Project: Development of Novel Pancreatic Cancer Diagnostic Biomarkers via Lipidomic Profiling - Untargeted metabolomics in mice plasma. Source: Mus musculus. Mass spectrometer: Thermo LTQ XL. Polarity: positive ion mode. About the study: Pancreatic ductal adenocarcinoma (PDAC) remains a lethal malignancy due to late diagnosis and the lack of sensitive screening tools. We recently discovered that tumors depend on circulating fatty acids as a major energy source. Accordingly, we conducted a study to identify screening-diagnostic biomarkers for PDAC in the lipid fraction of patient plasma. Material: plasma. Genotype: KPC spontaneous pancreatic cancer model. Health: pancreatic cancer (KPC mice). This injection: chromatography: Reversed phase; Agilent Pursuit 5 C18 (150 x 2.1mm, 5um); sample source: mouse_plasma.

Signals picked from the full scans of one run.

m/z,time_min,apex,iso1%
310.309,4.72,1.0e7,22
371.314,4.72,9.7e6,24
393.296,4.73,3.5e6,-
525.373,4.75,1.4e6,-
312.325,4.76,4.6e6,-
401.339,4.76,1.5e6,-
104.106,4.77,1.5e6,-
298.309,4.78,2.0e6,-
256.262,4.79,6.7e7,18
301.140,4.79,1.0e6,-
377.297,4.84,6.2e6,-
336.324,4.84,2.3e6,-
365.312,4.85,6.1e6,22
393.291,4.85,1.7e6,-
311.304,4.86,6.6e7,21
268.299,4.86,3.8e6,-
621.602,4.86,1.8e6,-
419.306,4.94,1.0e6,-
326.340,4.96,1.0e7,21
462.144,5.00,1.4e6,-
282.278,5.00,1.1e6,-
445.118,5.00,1.4e6,-
280.262,5.00,1.3e6,-
270.278,5.03,8.3e6,18
298.309,5.04,1.9e7,21
320.291,5.05,1.1e6,-
352.356,5.07,1.3e6,-
244.262,5.07,9.2e5,-
79.075,5.07,8.9e5,-
312.325,5.08,1.9e6,-
340.356,5.08,9.8e5,-
505.343,5.09,2.5e6,-
301.140,5.11,1.4e6,-
251.095,5.11,8.7e5,-
435.358,5.17,4.1e7,26
323.233,5.17,4.0e6,-
675.674,5.17,2.8e6,-
211.108,5.17,1.6e6,-
338.340,5.18,7.2e7,23
360.322,5.18,1.8e7,23
457.340,5.18,6.8e6,26
98.984,5.18,2.7e6,-
376.296,5.19,1.9e6,-
407.384,5.20,8.7e6,24
179.063,5.25,6.9e6,-
340.355,5.26,9.4e6,24
366.321,5.27,3.7e6,-
391.282,5.27,2.5e6,-
279.158,5.27,2.2e6,-
284.293,5.28,8.7e7,20
405.328,5.31,6.8e6,26
421.323,5.31,6.0e6,-
149.022,5.31,1.7e6,-
298.309,5.36,2.9e6,-
259.189,5.36,1.7e6,-
419.343,5.36,1.5e6,-
281.171,5.40,9.8e5,-
425.360,5.54,5.0e7,29
871.696,5.54,8.7e5,-
448.345,5.55,4.6e6,-
308.293,5.55,2.2e6,-
341.267,5.55,8.9e5,-
298.309,5.57,1.1e6,-
281.210,5.58,3.8e6,-
313.236,5.58,1.6e6,-
155.069,5.58,1.3e6,-
447.342,5.59,1.6e7,-
463.316,5.60,3.5e6,-
242.283,5.64,6.8e6,-
243.286,5.66,1.2e6,-
340.356,5.67,1.8e6,-
326.340,5.69,8.7e5,-
366.371,5.70,2.1e6,-
682.632,5.73,1.5e6,-
149.023,5.78,1.0e6,-
301.140,5.79,2.2e6,-
259.189,5.79,1.2e6,-
281.178,5.79,1.1e6,-
259.281,5.81,9.3e6,7
279.158,5.81,1.5e6,-
322.309,5.81,8.1e5,-
209.051,5.81,6.9e5,-
442.352,5.85,6.0e6,27
312.325,5.87,1.6e6,-
258.278,5.89,5.1e7,-
701.557,5.89,2.0e6,44
281.171,5.89,1.0e6,-
195.035,5.94,4.9e5,-
780.550,5.95,6.6e5,-
392.371,5.98,5.0e5,-
536.428,6.01,4.9e5,-
135.101,6.04,5.1e5,-
256.262,6.06,5.5e5,-
756.549,6.12,1.1e6,45
368.350,6.13,5.8e5,-
806.565,6.17,7.8e5,53
424.449,6.20,6.1e5,-
104.106,6.29,6.6e5,-
782.566,6.29,3.1e6,46
685.432,6.31,8.5e5,-
